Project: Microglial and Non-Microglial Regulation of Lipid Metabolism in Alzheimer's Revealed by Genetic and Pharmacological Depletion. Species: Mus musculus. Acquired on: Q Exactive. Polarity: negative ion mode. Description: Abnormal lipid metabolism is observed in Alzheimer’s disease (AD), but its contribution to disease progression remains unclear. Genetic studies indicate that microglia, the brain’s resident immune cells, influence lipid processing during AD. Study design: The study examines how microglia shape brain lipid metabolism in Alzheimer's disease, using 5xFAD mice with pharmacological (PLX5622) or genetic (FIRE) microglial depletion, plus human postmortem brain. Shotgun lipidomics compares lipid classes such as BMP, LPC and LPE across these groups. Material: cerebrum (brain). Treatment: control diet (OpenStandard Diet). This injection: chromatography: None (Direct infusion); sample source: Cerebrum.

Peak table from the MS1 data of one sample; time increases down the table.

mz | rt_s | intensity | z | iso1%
587.319 | 221 | 7.3e4 | 1 | 31
718.464 | 221 | 7.2e4 | - | -
760.986 | 221 | 7.2e4 | - | -
699.495 | 221 | 7.0e4 | - | -
864.566 | 221 | 6.8e4 | - | -
825.930 | 221 | 6.6e4 | - | -
892.616 | 221 | 6.3e4 | 1 | 58
724.499 | 221 | 6.1e4 | - | -
983.810 | 221 | 6.1e4 | - | -
875.927 | 221 | 6.0e4 | - | -
979.130 | 221 | 6.0e4 | - | -
776.557 | 221 | 5.7e4 | - | -
604.324 | 221 | 5.5e4 | - | -
742.537 | 221 | 5.0e4 | - | -
809.936 | 221 | 4.9e4 | - | -
918.489 | 221 | 4.9e4 | - | -
759.939 | 221 | 4.8e4 | - | -
617.946 | 221 | 4.7e4 | - | -
607.471 | 221 | 4.4e4 | - | -
634.947 | 221 | 4.4e4 | - | -
790.937 | 221 | 4.1e4 | - | -
941.918 | 221 | 4.1e4 | - | -
572.429 | 221 | 4.1e4 | - | -
676.947 | 221 | 4.0e4 | - | -
575.946 | 221 | 4.0e4 | - | -
623.466 | 221 | 3.8e4 | - | -
746.487 | 221 | 3.8e4 | - | -
809.612 | 221 | 3.7e4 | - | -
802.406 | 221 | 3.6e4 | - | -
968.941 | 221 | 3.5e4 | - | -
613.301 | 221 | 3.4e4 | - | -
585.487 | 221 | 3.3e4 | - | -
713.994 | 221 | 3.3e4 | - | -
796.511 | 221 | 3.2e4 | - | -
808.930 | 221 | 3.2e4 | - | -
655.309 | 221 | 3.1e4 | - | -
685.515 | 221 | 3.1e4 | - | -
776.435 | 221 | 3.0e4 | - | -
874.606 | 221 | 3.0e4 | - | -
634.336 | 221 | 2.8e4 | - | -
592.480 | 221 | 2.6e4 | - | -
615.376 | 221 | 2.1e4 | - | -
934.942 | 222 | 2.3e4 | - | -
882.526 | 224 | 2.7e5 | - | -
832.511 | 224 | 2.7e5 | 1 | 54
887.475 | 224 | 2.3e5 | 1 | 57
746.511 | 224 | 2.0e5 | - | -
771.392 | 224 | 1.9e5 | 1 | 39
878.495 | 224 | 1.7e5 | 1 | 53
750.542 | 224 | 1.7e5 | - | -
741.382 | 224 | 1.6e5 | 1 | 48
749.478 | 224 | 1.6e5 | 1 | 33
723.495 | 224 | 1.5e5 | - | -
865.500 | 224 | 1.5e5 | 1 | 55
816.574 | 224 | 1.5e5 | - | -
745.483 | 224 | 1.5e5 | - | -
849.545 | 224 | 1.4e5 | 1 | 31
863.563 | 224 | 1.4e5 | - | -
775.546 | 224 | 1.4e5 | - | -
943.538 | 224 | 1.4e5 | 1 | 55
681.441 | 224 | 1.3e5 | - | -
832.547 | 224 | 1.3e5 | 1 | 56
761.994 | 224 | 1.2e5 | - | -
732.479 | 224 | 1.1e5 | 1 | 39
808.512 | 224 | 1.1e5 | - | -
806.495 | 224 | 1.1e5 | 1 | 52
684.539 | 224 | 1.1e5 | - | -
674.396 | 224 | 9.6e4 | - | -
825.546 | 224 | 9.3e4 | - | -
772.527 | 224 | 9.1e4 | - | -
797.531 | 224 | 8.7e4 | - | -
801.403 | 224 | 8.6e4 | - | -
721.335 | 224 | 8.3e4 | 1 | 53
917.486 | 224 | 8.3e4 | - | -
913.528 | 224 | 8.1e4 | - | -
973.548 | 224 | 8.0e4 | 1 | 71
808.568 | 224 | 7.5e4 | - | -
581.513 | 224 | 7.4e4 | 1 | 45
644.385 | 224 | 7.3e4 | - | -
695.476 | 224 | 7.0e4 | - | -
997.824 | 224 | 6.9e4 | - | -
782.432 | 224 | 6.7e4 | - | -
789.476 | 224 | 6.7e4 | 1 | 63
659.548 | 224 | 6.4e4 | - | -
703.192 | 224 | 6.0e4 | - | -
723.978 | 224 | 5.5e4 | - | -
704.406 | 224 | 5.4e4 | - | -
744.553 | 224 | 5.4e4 | - | -
812.443 | 224 | 5.3e4 | 1 | 59
655.550 | 224 | 5.1e4 | - | -
727.545 | 224 | 4.9e4 | - | -
564.279 | 224 | 4.8e4 | - | -
776.506 | 224 | 4.8e4 | - | -
844.605 | 224 | 4.8e4 | - | -
861.547 | 224 | 4.7e4 | - | -
854.495 | 224 | 4.6e4 | - | -
729.455 | 224 | 4.5e4 | - | -
862.234 | 224 | 4.4e4 | - | -
782.495 | 224 | 4.3e4 | - | -
794.567 | 224 | 4.1e4 | - | -
700.498 | 224 | 4.1e4 | - | -
800.543 | 224 | 4.0e4 | - | -
870.944 | 224 | 3.9e4 | - | -
768.544 | 224 | 3.7e4 | - | -
809.551 | 224 | 3.6e4 | - | -
826.677 | 224 | 3.6e4 | - | -
937.805 | 224 | 3.5e4 | 1 | 58
593.492 | 224 | 3.5e4 | - | -
683.499 | 224 | 3.5e4 | - | -
788.973 | 224 | 3.1e4 | - | -
593.448 | 224 | 3.1e4 | - | -
680.954 | 224 | 2.9e4 | - | -
560.453 | 224 | 2.7e4 | - | -
580.337 | 224 | 2.7e4 | - | -
776.940 | 224 | 2.7e4 | - | -
826.432 | 224 | 2.4e4 | - | -
890.928 | 224 | 2.3e4 | - | -
586.323 | 224 | 2.1e4 | - | -
768.955 | 224 | 2.0e4 | - | -
619.916 | 225 | 2.8e5 | - | -
918.832 | 225 | 2.1e5 | - | -
592.404 | 225 | 2.0e5 | - | -
674.483 | 225 | 1.5e5 | 1 | 22
812.542 | 225 | 1.5e5 | 1 | 44
926.931 | 225 | 1.4e5 | - | -
692.940 | 225 | 1.4e5 | - | -
892.928 | 225 | 1.4e5 | - | -
909.547 | 225 | 1.3e5 | 1 | 49
773.491 | 225 | 1.0e5 | - | -
908.922 | 225 | 9.0e4 | - | -
725.489 | 225 | 8.3e4 | 1 | 65
663.422 | 225 | 7.9e4 | 1 | 34
688.480 | 225 | 7.9e4 | - | -
576.952 | 225 | 7.7e4 | - | -
735.978 | 225 | 7.5e4 | - | -
764.522 | 225 | 7.5e4 | - | -
860.939 | 225 | 7.4e4 | - | -
703.299 | 225 | 7.3e4 | - | -
842.931 | 225 | 6.8e4 | - | -
720.857 | 225 | 6.8e4 | - | -
689.393 | 225 | 6.6e4 | - | -
591.476 | 225 | 6.4e4 | - | -
557.309 | 225 | 6.3e4 | - | -
626.949 | 225 | 6.1e4 | - | -
995.124 | 225 | 6.0e4 | - | -
751.504 | 225 | 6.0e4 | - | -
733.412 | 225 | 5.9e4 | - | -
984.822 | 225 | 5.8e4 | - | -
553.279 | 225 | 5.7e4 | - | -
975.919 | 225 | 5.7e4 | - | -
573.328 | 225 | 5.6e4 | - | -
633.332 | 225 | 5.5e4 | - | -
942.924 | 225 | 5.0e4 | - | -
584.415 | 225 | 4.9e4 | - | -
614.462 | 225 | 4.8e4 | - | -
690.943 | 225 | 4.8e4 | - | -
805.519 | 225 | 4.7e4 | - | -
721.499 | 225 | 4.7e4 | - | -
960.933 | 225 | 4.5e4 | - | -
856.928 | 225 | 4.2e4 | - | -
710.468 | 225 | 4.1e4 | - | -
605.455 | 225 | 4.1e4 | - | -
639.461 | 225 | 3.8e4 | - | -
660.447 | 225 | 3.5e4 | - | -
580.962 | 225 | 3.5e4 | - | -
991.914 | 225 | 3.4e4 | - | -
711.366 | 225 | 3.3e4 | - | -
624.952 | 225 | 3.2e4 | - | -
796.987 | 225 | 3.0e4 | - | -
968.844 | 225 | 3.0e4 | - | -
610.450 | 225 | 3.0e4 | - | -
662.339 | 225 | 2.8e4 | - | -
584.355 | 225 | 2.8e4 | - | -
795.515 | 225 | 2.8e4 | - | -
743.440 | 225 | 2.8e4 | - | -
767.936 | 225 | 2.8e4 | - | -
664.347 | 225 | 2.5e4 | - | -
691.526 | 225 | 2.4e4 | - | -
746.512 | 227 | 2.6e5 | - | -
762.506 | 227 | 2.2e5 | 1 | 57
904.617 | 227 | 2.1e5 | - | -
878.602 | 227 | 2.1e5 | - | -
750.542 | 227 | 2.0e5 | 1 | 50
643.382 | 227 | 1.8e5 | - | -
564.535 | 227 | 1.8e5 | 1 | 37
738.502 | 227 | 1.7e5 | 2 | 65
726.543 | 227 | 1.6e5 | - | -
749.994 | 227 | 1.5e5 | - | -
863.563 | 227 | 1.4e5 | - | -
834.571 | 227 | 1.4e5 | - | -
684.540 | 227 | 1.3e5 | - | -
736.484 | 227 | 1.3e5 | - | -
814.559 | 227 | 1.2e5 | - | -
761.994 | 227 | 1.2e5 | 1 | 31
907.635 | 227 | 1.2e5 | - | -
882.848 | 227 | 1.1e5 | - | -
772.528 | 227 | 1.1e5 | - | -
808.512 | 227 | 1.1e5 | - | -
825.547 | 227 | 1.0e5 | - | -
772.397 | 227 | 9.5e4 | - | -
817.579 | 227 | 9.5e4 | - | -
724.986 | 227 | 8.7e4 | - | -
769.502 | 227 | 8.6e4 | - | -
587.319 | 227 | 8.6e4 | - | -
806.546 | 227 | 8.4e4 | 1 | 45
722.513 | 227 | 8.3e4 | - | -
861.232 | 227 | 7.9e4 | - | -
703.193 | 227 | 7.8e4 | - | -
913.528 | 227 | 7.7e4 | - | -
564.343 | 227 | 7.1e4 | - | -
892.616 | 227 | 7.1e4 | - | -
550.519 | 227 | 7.0e4 | - | -
742.538 | 227 | 6.5e4 | - | -
659.549 | 227 | 6.1e4 | 1 | 47
562.519 | 227 | 5.5e4 | - | -
567.273 | 227 | 5.5e4 | - | -
844.605 | 227 | 5.4e4 | - | -
863.607 | 227 | 5.1e4 | - | -
716.522 | 227 | 5.0e4 | - | -
830.533 | 227 | 4.7e4 | - | -
805.520 | 227 | 4.6e4 | - | -
599.320 | 227 | 4.6e4 | - | -
821.515 | 227 | 4.5e4 | - | -
569.309 | 227 | 4.5e4 | - | -
655.420 | 227 | 4.4e4 | - | -
596.470 | 227 | 4.1e4 | - | -
876.585 | 227 | 3.9e4 | - | -
594.290 | 227 | 3.5e4 | - | -
634.336 | 227 | 2.9e4 | - | -
575.316 | 227 | 2.6e4 | - | -
942.925 | 227 | 5.0e4 | - | -
575.946 | 227 | 4.0e4 | - | -
836.942 | 228 | 3.2e4 | - | -
949.843 | 228 | 2.9e4 | - | -
787.395 | 228 | 2.4e4 | - | -
711.436 | 228 | 2.3e4 | - | -
644.386 | 229 | 5.9e4 | - | -
772.396 | 229 | 4.2e4 | - | -
764.522 | 229 | 4.2e4 | - | -
983.812 | 229 | 4.2e4 | - | -
591.476 | 229 | 3.0e4 | - | -
750.935 | 229 | 2.6e4 | - | -
934.940 | 229 | 2.2e4 | - | -
717.939 | 229 | 2.2e4 | - | -
582.516 | 229 | 1.5e4 | - | -
973.781 | 230 | 2.7e5 | 1 | 64
982.840 | 230 | 2.7e5 | - | -
565.437 | 230 | 2.6e5 | 1 | 39
756.380 | 230 | 2.5e5 | 1 | 42
766.536 | 230 | 2.4e5 | 1 | 55
882.526 | 230 | 2.3e5 | - | -
832.512 | 230 | 2.2e5 | 1 | 55
746.510 | 230 | 2.1e5 | - | -
708.435 | 230 | 2.0e5 | 1 | 40
953.837 | 230 | 2.0e5 | - | -
820.851 | 230 | 2.0e5 | 1 | 18
774.542 | 230 | 1.9e5 | 1 | 55
824.542 | 230 | 1.8e5 | - | -
906.631 | 230 | 1.5e5 | - | -
948.838 | 230 | 1.4e5 | - | -
790.549 | 230 | 1.4e5 | - | -
892.928 | 230 | 1.4e5 | 1 | 14
762.506 | 230 | 1.4e5 | - | -
878.601 | 230 | 1.3e5 | 1 | 49
761.491 | 230 | 1.3e5 | - | -
745.483 | 230 | 1.3e5 | 1 | 17
878.495 | 230 | 1.2e5 | - | -
750.498 | 230 | 1.2e5 | 2 | 62
816.574 | 230 | 1.1e5 | 1 | 61
681.441 | 230 | 1.1e5 | - | -
863.563 | 230 | 1.1e5 | 1 | 67
792.935 | 230 | 1.0e5 | - | -
609.948 | 230 | 9.7e4 | - | -
832.547 | 230 | 9.7e4 | - | -
642.944 | 230 | 9.7e4 | - | -
737.492 | 230 | 9.2e4 | - | -
709.368 | 230 | 9.1e4 | 1 | 43
834.581 | 230 | 9.0e4 | - | -
735.476 | 230 | 8.9e4 | 2 | 93
938.830 | 230 | 8.8e4 | - | -
674.395 | 230 | 8.8e4 | - | -
806.495 | 230 | 8.7e4 | - | -
739.001 | 230 | 8.6e4 | 2 | 83
910.551 | 230 | 8.4e4 | - | -
726.541 | 230 | 8.3e4 | - | -
808.547 | 230 | 8.3e4 | 1 | 52
794.545 | 230 | 8.1e4 | - | -
972.832 | 230 | 8.1e4 | - | -
748.520 | 230 | 8.0e4 | - | -
804.515 | 230 | 7.6e4 | - | -
797.531 | 230 | 7.6e4 | - | -
941.803 | 230 | 7.4e4 | - | -
820.510 | 230 | 7.4e4 | - | -
806.546 | 230 | 7.3e4 | - | -
748.986 | 230 | 7.3e4 | 2 | 126
886.604 | 230 | 6.8e4 | - | -
784.547 | 230 | 6.7e4 | - | -
663.422 | 230 | 6.6e4 | - | -
798.535 | 230 | 6.4e4 | - | -
769.500 | 230 | 6.3e4 | - | -
775.933 | 230 | 6.3e4 | - | -
862.605 | 230 | 6.1e4 | - | -
842.588 | 230 | 6.1e4 | - | -
709.941 | 230 | 6.0e4 | - | -
727.001 | 230 | 6.0e4 | 2 | 134
684.539 | 230 | 6.0e4 | - | -
650.401 | 230 | 5.8e4 | - | -
936.935 | 230 | 5.7e4 | - | -
723.477 | 230 | 5.6e4 | - | -
925.923 | 230 | 5.5e4 | - | -
979.131 | 230 | 5.4e4 | - | -
786.391 | 230 | 5.4e4 | - | -
773.491 | 230 | 5.4e4 | 2 | 96
722.511 | 230 | 5.3e4 | - | -
720.857 | 230 | 5.3e4 | - | -
625.941 | 230 | 5.3e4 | - | -
557.309 | 230 | 5.3e4 | - | -
750.480 | 230 | 5.2e4 | - | -
713.993 | 230 | 5.1e4 | - | -
975.918 | 230 | 5.1e4 | - | -
759.978 | 230 | 4.8e4 | 2 | 107
921.847 | 230 | 4.7e4 | - | -
795.442 | 230 | 4.6e4 | - | -
995.125 | 230 | 4.6e4 | - | -
787.852 | 230 | 4.6e4 | - | -
853.843 | 230 | 4.4e4 | - | -
989.088 | 230 | 4.4e4 | - | -
704.406 | 230 | 4.4e4 | - | -
844.605 | 230 | 4.4e4 | - | -
739.380 | 230 | 4.3e4 | - | -
710.970 | 230 | 4.0e4 | - | -
815.562 | 230 | 3.9e4 | - | -
856.567 | 230 | 3.9e4 | - | -
660.952 | 230 | 3.8e4 | - | -
584.950 | 230 | 3.7e4 | - | -
988.841 | 230 | 3.7e4 | - | -
765.525 | 230 | 3.7e4 | - | -
850.521 | 230 | 3.6e4 | - | -
997.825 | 230 | 3.3e4 | - | -
575.466 | 230 | 3.3e4 | - | -
579.276 | 230 | 3.3e4 | - | -
941.918 | 230 | 3.1e4 | - | -
693.443 | 230 | 3.0e4 | - | -
559.471 | 230 | 2.9e4 | - | -
868.948 | 230 | 2.9e4 | - | -
770.951 | 230 | 2.9e4 | - | -
940.827 | 230 | 2.9e4 | - | -
850.549 | 230 | 2.8e4 | - | -
843.432 | 230 | 2.7e4 | - | -
803.561 | 230 | 2.6e4 | - | -
819.516 | 230 | 2.6e4 | - | -
724.945 | 230 | 2.6e4 | - | -
617.329 | 230 | 2.5e4 | - | -
793.436 | 230 | 2.3e4 | - | -
768.955 | 230 | 2.3e4 | - | -
756.935 | 230 | 2.3e4 | - | -
722.468 | 230 | 2.1e4 | - | -
937.804 | 230 | 2.0e4 | - | -
563.119 | 230 | 1.9e4 | - | -
590.950 | 230 | 1.8e4 | - | -
626.445 | 230 | 1.8e4 | - | -
859.931 | 230 | 1.7e4 | - | -
734.470 | 230 | 3.4e4 | - | -
708.935 | 230 | 2.6e4 | - | -
890.928 | 230 | 2.4e4 | 1 | 82
677.353 | 230 | 1.7e4 | - | -
956.921 | 230 | 1.6e4 | - | -
887.476 | 233 | 1.7e5 | - | -
741.382 | 233 | 1.3e5 | - | -
908.922 | 233 | 6.4e4 | - | -
774.542 | 233 | 2.5e5 | 1 | 72
701.510 | 233 | 2.5e5 | 1 | 49
673.392 | 233 | 2.4e5 | 1 | 51
824.543 | 233 | 2.3e5 | 1 | 39
992.921 | 233 | 2.1e5 | 1 | 12
761.514 | 233 | 2.0e5 | - | -
816.574 | 233 | 1.9e5 | - | -
750.542 | 233 | 1.9e5 | 1 | 39
865.499 | 233 | 1.7e5 | 1 | 49
688.390 | 233 | 1.7e5 | 1 | 35
643.382 | 233 | 1.5e5 | - | -
892.928 | 233 | 1.4e5 | - | -
632.328 | 233 | 1.4e5 | - | -
832.547 | 233 | 1.4e5 | 1 | 44
726.542 | 233 | 1.4e5 | - | -
916.849 | 233 | 1.4e5 | - | -
840.563 | 233 | 1.3e5 | - | -
723.495 | 233 | 1.3e5 | 1 | 55
763.508 | 233 | 1.2e5 | - | -
938.830 | 233 | 1.2e5 | - | -
759.464 | 233 | 1.2e5 | - | -
808.512 | 233 | 1.2e5 | 1 | 70
709.368 | 233 | 1.1e5 | 1 | 49
804.515 | 233 | 1.1e5 | 1 | 44
972.832 | 233 | 1.1e5 | - | -
761.994 | 233 | 1.0e5 | - | -
879.498 | 233 | 1.0e5 | 1 | 40
808.547 | 233 | 1.0e5 | 1 | 47
684.539 | 233 | 9.8e4 | 1 | 28
747.978 | 233 | 8.6e4 | - | -
